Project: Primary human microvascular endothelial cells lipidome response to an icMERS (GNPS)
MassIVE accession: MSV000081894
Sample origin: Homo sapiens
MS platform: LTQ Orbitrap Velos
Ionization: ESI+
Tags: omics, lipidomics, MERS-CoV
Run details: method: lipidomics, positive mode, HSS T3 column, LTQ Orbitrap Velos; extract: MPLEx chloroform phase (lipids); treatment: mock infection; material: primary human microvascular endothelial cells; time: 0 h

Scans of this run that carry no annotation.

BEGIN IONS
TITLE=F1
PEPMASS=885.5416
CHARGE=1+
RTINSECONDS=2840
625.5576 100
339.2646 4
867.7656 4
581.3922 3
603.4951 3
343.3364 3
283.0190 2
269.3143 2
END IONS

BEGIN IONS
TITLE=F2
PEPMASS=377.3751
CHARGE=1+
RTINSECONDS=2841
359.2902 100
167.0981 44
191.1492 31
123.0883 17
109.0723 13
149.1866 10
233.2119 9
125.0929 9
177.1936 9
111.0628 9
137.0563 9
205.1794 8
319.3802 7
95.0445 7
121.0921 7
85.0813 6
209.1610 6
163.1303 5
219.1689 5
165.1581 4
153.1325 4
99.0849 4
135.0841 4
195.1890 4
275.2537 4
207.2614 4
193.1944 4
360.2910 3
END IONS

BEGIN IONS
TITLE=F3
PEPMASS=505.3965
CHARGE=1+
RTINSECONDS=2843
487.4459 100
488.4407 29
469.5734 14
497.5463 8
351.4117 7
445.5311 7
391.2806 7
447.4724 7
449.3417 6
327.2529 6
295.3115 6
361.2386 6
151.0219 5
321.3945 4
427.2906 4
459.4393 4
265.3175 4
359.3210 4
131.0678 4
448.3750 4
296.2740 4
370.9247 3
460.4113 3
454.2795 3
175.2086 3
470.3066 3
377.4108 3
126.8387 3
END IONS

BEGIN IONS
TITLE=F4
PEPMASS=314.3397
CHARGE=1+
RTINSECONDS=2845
296.3375 100
297.2389 16
283.3344 9
END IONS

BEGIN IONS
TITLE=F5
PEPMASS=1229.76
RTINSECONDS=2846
1212.1038 100
1213.0770 68
362.3207 56
312.0564 54
1148.9528 47
626.8077 47
940.5966 42
1221.0698 41
441.3192 40
1070.6656 38
921.0106 34
1094.7660 34
344.3076 32
829.4690 31
625.5359 31
361.2797 31
937.6378 30
1193.9371 30
1087.8894 28
1159.7415 27
310.2825 27
471.9569 26
1202.8042 26
308.2311 24
1172.8042 24
775.7518 23
1079.0464 23
1118.3477 22
END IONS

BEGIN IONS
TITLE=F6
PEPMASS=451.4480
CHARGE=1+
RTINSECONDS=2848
433.4458 100
151.1296 21
415.4405 16
434.3920 12
123.0945 12
125.0943 9
193.1743 9
109.0982 8
165.1961 8
179.0977 7
137.0827 7
140.1212 6
395.2947 5
139.1470 5
155.0540 5
391.4551 5
207.2129 4
309.3353 4
323.4020 4
407.4568 4
293.2438 3
249.2608 3
233.2212 3
191.1562 3
335.3739 3
405.3586 3
225.1899 3
409.3345 2
END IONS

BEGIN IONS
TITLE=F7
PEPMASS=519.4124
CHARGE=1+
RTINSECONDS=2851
501.4709 100
463.2657 24
502.3849 10
483.4895 10
151.0938 6
407.3212 5
473.5172 5
419.3043 5
363.3402 4
461.3279 3
449.5313 3
475.3719 3
123.0548 3
111.0572 2
459.4575 2
474.3687 2
385.1384 2
359.4128 2
487.4838 2
END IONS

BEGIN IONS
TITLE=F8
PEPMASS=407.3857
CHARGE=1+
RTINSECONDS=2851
113.0590 100
123.1162 79
109.1005 71
137.1319 64
151.1474 61
95.0848 48
155.1060 41
407.3870 41
137.0955 36
123.0798 31
165.1630 30
127.0748 29
111.1162 28
141.0903 28
151.1110 27
389.3759 26
97.1005 25
179.1422 25
169.1215 23
165.1265 22
197.1530 21
193.1578 19
221.1890 19
179.1786 17
183.1371 17
193.1941 16
111.0797 15
207.1732 14
END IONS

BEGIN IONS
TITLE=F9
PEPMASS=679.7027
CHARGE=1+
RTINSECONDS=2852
184.0726 100
340.3558 79
185.0761 18
186.0769 3
124.9993 2
END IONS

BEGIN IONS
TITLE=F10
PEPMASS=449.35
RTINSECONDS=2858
291.1530 100
141.1177 88
290.1639 84
142.1328 72
431.4192 52
85.1084 37
289.2367 34
309.2060 29
99.1005 24
308.2192 22
100.0916 12
391.4267 11
150.0241 9
148.9885 7
307.1562 7
123.1585 6
151.1196 6
413.4648 5
407.4574 3
83.1124 3
393.3930 3
432.2894 3
165.1083 2
375.4116 2
323.3575 2
373.3706 2
END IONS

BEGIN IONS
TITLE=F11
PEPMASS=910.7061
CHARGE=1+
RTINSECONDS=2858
283.0177 100
283.2622 61
255.2307 45
311.2924 41
133.0852 15
650.5159 14
284.0211 13
227.1997 11
628.5342 10
184.0720 8
341.3080 5
177.1120 4
656.8814 4
95.0486 3
155.0698 3
195.1423 3
842.0457 3
589.4639 3
302.2948 3
250.0684 3
538.0057 3
124.1209 3
438.2375 3
106.9713 3
306.0066 3
541.7393 3
282.9317 3
491.1367 3
END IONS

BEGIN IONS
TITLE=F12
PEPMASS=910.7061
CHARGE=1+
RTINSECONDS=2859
650.6266 100
651.5806 97
283.1154 86
893.8709 35
880.4377 32
311.2880 30
255.2532 23
649.5850 20
875.7474 18
881.2751 17
629.5516 13
284.2477 11
628.5825 9
892.5806 7
761.0417 5
902.2776 5
627.4151 4
620.0804 4
312.2991 4
868.8438 4
668.6376 4
858.5654 4
725.7612 4
648.6838 4
805.5490 3
497.4759 3
443.3804 2
641.5560 2
END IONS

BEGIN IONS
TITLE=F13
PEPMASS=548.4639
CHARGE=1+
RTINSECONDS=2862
530.4798 100
531.4860 51
493.3099 35
227.2054 14
457.4370 13
210.1982 13
377.3033 13
512.5092 11
225.1584 10
473.4618 8
415.4920 7
513.4281 7
211.2167 6
313.1882 5
418.2482 5
490.5224 5
502.5260 4
363.3527 4
491.6598 4
294.2697 4
520.5677 4
123.1054 4
308.3132 4
320.3127 3
495.3454 3
461.3423 3
532.4212 3
265.2557 3
END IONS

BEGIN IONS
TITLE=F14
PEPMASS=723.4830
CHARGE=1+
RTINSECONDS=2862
540.4719 100
184.0723 72
664.4638 37
185.0759 21
146.9810 15
186.0764 8
309.2769 5
518.4897 4
124.9996 3
297.9859 3
204.8338 3
307.0261 3
428.8676 2
273.2510 2
206.9902 2
232.7919 2
221.9112 2
END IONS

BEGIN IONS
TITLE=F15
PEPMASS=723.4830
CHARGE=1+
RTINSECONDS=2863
664.5432 100
705.6720 8
706.6635 8
184.0180 7
665.6060 4
540.6095 4
538.5992 3
364.3494 3
362.3370 3
309.1946 2
667.5886 2
END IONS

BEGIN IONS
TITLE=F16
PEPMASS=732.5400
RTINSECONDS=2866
184.0913 100
185.0611 24
715.5887 16
227.1989 10
255.2121 9
186.0568 8
714.5486 2
END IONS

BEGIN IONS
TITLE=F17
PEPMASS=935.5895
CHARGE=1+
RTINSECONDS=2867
309.2167 100
675.4756 92
906.2803 85
283.1865 66
905.6406 60
917.7544 35
281.3464 34
918.8474 33
900.2534 25
877.7305 21
630.5709 19
848.4232 18
652.5870 17
766.1274 17
740.5280 16
927.5937 16
483.4146 15
693.7498 15
916.8000 15
384.3290 15
353.3361 14
673.7127 14
676.6064 14
255.2125 14
874.1479 14
674.6157 13
282.3169 12
227.1635 11
END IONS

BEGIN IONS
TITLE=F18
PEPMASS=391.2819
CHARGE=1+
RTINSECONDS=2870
149.0174 100
279.1345 89
113.0729 32
167.0227 22
261.0181 17
373.3771 14
335.3058 4
END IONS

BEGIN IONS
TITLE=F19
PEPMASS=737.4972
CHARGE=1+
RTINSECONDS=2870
255.2306 100
227.1994 97
256.2342 45
228.2029 39
184.0725 28
199.1688 7
283.2617 6
185.0761 3
284.2648 3
200.1716 2
END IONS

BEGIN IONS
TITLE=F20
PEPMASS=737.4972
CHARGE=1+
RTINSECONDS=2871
255.2272 100
227.2164 86
256.2186 23
596.5393 22
228.1567 21
552.6048 14
719.6343 9
184.0605 8
283.2452 7
720.6678 5
199.1154 5
661.6809 3
309.3502 3
595.5729 3
482.3929 2
284.2188 2
END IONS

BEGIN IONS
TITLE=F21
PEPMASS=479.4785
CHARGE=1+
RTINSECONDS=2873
461.4928 100
151.0889 49
193.1694 47
109.0776 43
443.4308 43
123.0961 43
125.0862 42
137.1070 31
423.1775 30
111.0790 29
179.1823 26
165.1581 25
139.1261 22
462.3998 18
207.2483 16
153.1548 15
435.5152 13
433.5130 13
140.1154 12
233.2692 11
221.1891 10
319.2978 9
275.2369 8
419.4799 7
434.3840 7
317.3122 7
249.2164 7
424.2538 7
END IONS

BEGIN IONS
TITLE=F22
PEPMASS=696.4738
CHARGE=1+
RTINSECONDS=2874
584.3195 100
528.2567 80
640.3820 56
592.3613 37
527.2529 35
536.2980 28
567.3193 26
184.0726 26
648.4193 19
185.0760 15
583.3209 14
480.2300 14
309.2771 13
283.2610 12
660.6471 11
623.3790 11
186.0752 11
535.2937 10
363.1719 8
511.2567 8
537.3052 8
364.1732 7
481.2394 6
440.2042 6
591.3295 6
313.7662 6
235.9372 5
277.2434 5
END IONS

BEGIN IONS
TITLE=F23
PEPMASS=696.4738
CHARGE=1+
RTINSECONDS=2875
679.3855 100
648.4449 28
640.3943 19
680.0020 4
639.4858 3
584.3741 3
END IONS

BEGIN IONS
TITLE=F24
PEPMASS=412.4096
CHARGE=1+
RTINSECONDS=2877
394.3936 100
377.3945 80
395.3921 56
338.3586 15
167.1626 11
301.2136 10
123.1457 9
366.3787 9
376.7746 7
352.3508 5
342.4062 5
382.3106 4
356.2678 4
255.2318 3
311.3298 2
191.1693 2
267.1175 2
146.0338 2
END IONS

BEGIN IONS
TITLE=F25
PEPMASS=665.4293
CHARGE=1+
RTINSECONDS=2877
647.4195 100
591.3552 75
184.0724 48
535.2949 39
553.2971 31
665.4288 27
497.2387 24
609.3577 18
149.0595 16
207.1365 13
479.2306 12
191.1043 10
496.2721 10
309.2788 9
419.3929 6
96.8693 6
281.7963 6
285.9489 5
176.0056 5
109.8975 5
220.2635 5
179.1049 4
END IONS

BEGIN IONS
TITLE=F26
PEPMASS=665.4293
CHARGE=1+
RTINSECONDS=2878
647.4597 100
609.3303 49
591.3701 11
648.5708 4
553.4302 4
END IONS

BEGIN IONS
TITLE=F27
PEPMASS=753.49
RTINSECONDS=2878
184.0725 100
146.9810 84
570.4540 78
569.4515 41
694.4475 40
309.2771 29
548.4710 25
693.4442 22
547.4679 14
185.0763 13
199.1312 8
390.3067 5
215.1239 4
695.4577 4
109.1007 4
445.1870 4
147.9841 4
267.8430 3
688.0539 3
247.2834 3
712.7809 3
95.8660 3
278.1819 3
END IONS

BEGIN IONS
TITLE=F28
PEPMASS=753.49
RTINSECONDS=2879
694.4993 100
693.5056 23
570.5067 18
735.5654 10
736.3913 9
612.5045 8
674.8311 7
184.0592 7
682.6620 6
569.4509 5
309.3668 4
695.5359 4
361.3339 4
379.4148 4
340.3053 3
577.6047 3
706.5241 3
390.4099 2
718.5815 2
392.3672 2
697.3530 2
744.9767 2
677.7045 2
734.7861 2
356.8356 2
END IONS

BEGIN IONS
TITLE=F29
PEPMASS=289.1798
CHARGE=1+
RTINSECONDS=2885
271.2812 100
229.1966 42
273.2160 35
227.1911 28
228.1931 23
205.2408 20
204.0665 18
247.2148 16
122.0907 16
176.2270 13
149.1335 11
230.0371 10
195.2166 10
177.1849 10
166.1523 10
146.9577 10
231.2838 9
141.1138 8
200.9959 7
210.9338 7
136.0442 6
226.2605 5
232.1795 5
114.0973 5
115.1565 5
129.0846 5
123.0475 5
181.1826 4
END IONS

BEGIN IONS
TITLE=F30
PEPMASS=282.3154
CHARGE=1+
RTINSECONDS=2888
265.2019 100
247.2374 47
264.2473 16
208.1885 8
142.1582 6
165.1503 6
128.1530 5
184.1278 4
149.1341 4
156.1483 4
236.2906 3
205.1924 3
266.1567 3
138.9678 3
248.2153 3
109.1466 3
123.0704 3
137.0871 3
END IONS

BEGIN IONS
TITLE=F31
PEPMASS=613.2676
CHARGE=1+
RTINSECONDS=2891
596.2052 100
239.2423 42
340.0164 16
594.8588 6
END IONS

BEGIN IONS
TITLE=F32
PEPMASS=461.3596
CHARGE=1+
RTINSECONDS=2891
289.1165 100
141.1546 77
303.1263 77
155.1393 63
99.1126 40
85.1111 35
307.2430 28
321.2177 20
149.1087 8
167.0942 2
END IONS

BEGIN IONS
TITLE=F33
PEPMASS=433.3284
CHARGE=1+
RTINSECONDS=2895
289.1189 100
275.1031 93
141.1375 82
127.1089 72
415.3940 50
85.1156 48
149.0691 26
293.1675 23
307.1559 22
99.1366 22
416.3523 9
377.2860 8
373.4234 5
321.1757 5
335.4162 5
165.2086 4
331.3716 3
275.7156 3
323.0381 3
167.1567 3
223.1748 3
387.4110 3
153.2003 2
363.3720 2
END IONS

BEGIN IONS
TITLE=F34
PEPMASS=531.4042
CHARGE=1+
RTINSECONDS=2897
345.2055 100
513.4640 62
273.1906 43
291.2004 32
111.1075 9
167.1620 5
475.2792 4
185.1788 4
512.6119 3
125.1488 3
97.1342 2
END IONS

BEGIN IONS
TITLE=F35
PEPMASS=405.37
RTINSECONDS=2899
293.2420 100
387.3952 23
294.2513 11
349.2640 4
347.3430 4
369.4355 3
289.1677 3
388.1967 2
247.2343 2
307.3472 2
321.3024 2
END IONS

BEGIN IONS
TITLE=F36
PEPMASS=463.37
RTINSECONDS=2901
445.4915 100
290.1522 53
141.1458 46
291.1749 43
305.2045 43
155.1391 36
142.1211 34
304.2187 31
99.1204 30
156.1907 26
446.3862 23
289.1678 20
351.2990 19
303.2780 18
308.2294 17
323.2385 16
309.3300 15
123.1448 14
100.1305 13
407.3497 13
322.2756 12
444.8890 12
295.0984 11
350.6523 9
427.5046 8
333.1316 7
307.2808 6
405.3848 6
END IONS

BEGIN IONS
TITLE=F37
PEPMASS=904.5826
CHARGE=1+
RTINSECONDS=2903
887.6613 100
886.7650 95
846.6984 43
227.1840 32
874.6752 30
869.1599 27
283.3079 24
719.5514 23
817.6393 21
284.2951 20
611.6395 18
627.5439 18
771.6298 18
834.6354 16
255.2867 15
605.4570 14
649.5655 14
603.9579 13
845.6401 13
827.7925 13
518.4982 12
726.6585 12
810.5023 11
798.8708 11
639.6391 11
883.9839 11
730.6531 10
804.7008 10
END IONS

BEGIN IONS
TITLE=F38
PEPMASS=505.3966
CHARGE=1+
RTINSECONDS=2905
487.5675 100
449.3505 21
447.4207 9
431.7083 7
469.6886 7
445.5239 7
497.1783 6
149.1758 5
225.2388 4
389.4517 4
392.2681 3
305.1832 3
123.1353 3
251.0615 3
351.3434 3
441.3656 3
277.3200 3
488.7173 3
239.2575 3
228.1755 2
368.4393 2
284.2807 2
444.3107 2
341.2254 2
443.4535 2
409.4781 2
211.1801 2
END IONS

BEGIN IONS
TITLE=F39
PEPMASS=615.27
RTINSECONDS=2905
598.3505 100
597.7103 31
342.0150 13
596.4755 10
241.2662 8
341.2815 6
340.1406 5
607.0097 4
607.6171 3
502.4938 2
559.4734 2
589.0430 2
355.8995 2
449.4659 2
END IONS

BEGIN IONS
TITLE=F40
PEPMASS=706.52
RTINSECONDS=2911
184.0725 100
185.0760 24
186.0768 11
706.5236 4
END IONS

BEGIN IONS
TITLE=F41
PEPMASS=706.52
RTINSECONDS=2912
184.0787 100
185.0376 25
186.0259 12
339.9876 6
688.5415 4
349.3526 3
689.5431 3
END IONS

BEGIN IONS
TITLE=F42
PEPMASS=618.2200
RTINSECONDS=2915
599.5726 100
600.5845 78
601.4815 24
560.5163 15
559.5677 13
558.5542 10
572.6368 9
581.5757 9
562.4398 9
279.2849 8
583.4583 8
309.3261 7
520.5735 7
341.3270 6
573.7636 6
582.5839 6
561.4635 6
557.6782 5
588.5065 5
366.4130 5
335.3635 5
553.6348 5
460.7709 4
590.5670 4
311.3655 4
544.7390 4
576.5285 4
392.4731 4
END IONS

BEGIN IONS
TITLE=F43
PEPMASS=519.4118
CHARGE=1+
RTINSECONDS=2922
501.5004 100
463.3762 17
502.5595 9
483.4521 8
461.5117 7
459.5070 7
193.2123 6
393.4542 4
433.3811 4
473.4744 3
309.1291 3
377.3621 3
123.1650 3
435.5004 3
475.5234 2
477.4903 2
207.2646 2
469.4644 2
209.1771 2
225.2528 2
269.2910 2
337.4164 2
487.5652 2
165.1651 2
264.2534 2
END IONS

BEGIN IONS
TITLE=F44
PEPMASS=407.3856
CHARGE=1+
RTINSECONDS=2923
123.1162 100
109.1005 93
113.0590 92
137.1318 86
151.1474 75
95.0848 62
155.1059 55
165.1630 37
137.0955 37
97.1004 37
127.0747 36
389.3756 35
123.0798 34
179.1423 34
111.1161 33
141.0903 32
165.1265 31
151.1110 30
197.1524 26
179.1786 24
169.1215 24
183.1372 23
294.2466 22
193.1940 20
193.1577 20
221.1889 20
207.1734 18
109.0642 17
END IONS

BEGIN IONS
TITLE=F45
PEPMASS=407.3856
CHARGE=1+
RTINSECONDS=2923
389.3945 100
323.3250 32
267.2841 27
281.2814 25
295.2586 22
225.2226 21
309.3286 21
253.2267 20
239.2298 19
361.4298 17
337.3328 16
351.3762 16
211.1914 14
197.1867 14
371.3926 10
151.1387 10
183.1787 10
333.3460 9
169.1461 9
165.1857 9
137.1290 9
207.2158 9
179.2048 9
123.1409 8
221.2360 8
193.2085 8
305.3401 8
249.2350 7
END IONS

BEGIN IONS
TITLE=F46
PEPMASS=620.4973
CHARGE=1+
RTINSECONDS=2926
104.1063 100
184.0725 40
620.4985 15
124.9992 9
END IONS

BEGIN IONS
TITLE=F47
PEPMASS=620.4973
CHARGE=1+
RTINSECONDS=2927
602.6137 100
564.3817 72
603.6670 35
563.7258 21
565.2755 20
585.5106 16
601.6999 14
184.0894 11
560.6411 11
308.2548 8
562.5811 8
561.5248 7
584.5096 7
574.5164 7
588.6616 7
547.4126 7
575.6038 6
504.5353 5
519.6051 5
592.6247 4
507.0723 4
419.3556 4
546.6110 4
240.1846 4
352.3835 4
545.5567 4
337.3086 4
392.4671 3
END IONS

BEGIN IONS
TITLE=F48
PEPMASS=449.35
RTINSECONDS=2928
291.1578 100
431.5076 89
290.1818 89
141.1391 83
142.1498 60
289.2562 38
309.2349 37
308.1867 24
143.1329 15
123.1212 9
413.4994 8
307.3091 8
149.1087 8
151.1567 7
393.2740 5
150.0422 5
389.4630 5
432.4782 4
137.1584 4
165.1878 4
305.3192 4
179.1008 4
430.4532 3
191.2318 3
153.1769 3
403.4582 3
267.3088 3
207.2224 3
END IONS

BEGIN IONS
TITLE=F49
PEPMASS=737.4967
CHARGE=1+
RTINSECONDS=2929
184.0724 100
255.2311 51
227.1994 49
199.1684 40
283.2619 34
309.2770 28
281.2456 27
284.2666 18
256.2332 14
185.0752 11
596.4763 11
228.2018 10
200.1713 9
311.2915 6
660.0084 4
131.1156 4
305.8982 4
553.9983 4
380.2169 4
381.2087 4
110.0284 4
375.8748 4
478.0784 4
157.8135 4
END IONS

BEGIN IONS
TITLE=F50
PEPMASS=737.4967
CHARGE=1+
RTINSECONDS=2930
596.4881 100
552.6484 71
283.2197 69
255.2391 50
227.1676 47
184.0402 40
719.5956 31
678.5871 29
281.3272 28
199.0944 27
482.4539 23
284.2906 22
309.2755 22
483.4713 17
720.4523 17
677.5623 16
661.6406 16
679.7162 11
595.4494 11
256.1465 10
718.7941 10
551.5555 8
228.2711 7
701.9452 7
200.2154 6
717.4011 6
625.6097 5
465.5287 5
END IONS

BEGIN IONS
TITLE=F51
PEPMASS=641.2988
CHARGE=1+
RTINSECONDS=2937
585.4080 100
624.3036 48
623.6411 45
267.2802 21
340.1033 11
341.3932 10
583.3936 7
355.3405 7
584.4108 6
353.2875 6
622.8516 6
605.5541 6
529.2256 5
539.3323 4
567.6602 4
329.4054 4
328.3688 4
339.2498 3
606.5735 3
123.0797 3
345.3234 3
565.5821 3
558.5955 3
541.4625 3
630.4741 3
632.7399 3
417.3147 3
607.6383 3
END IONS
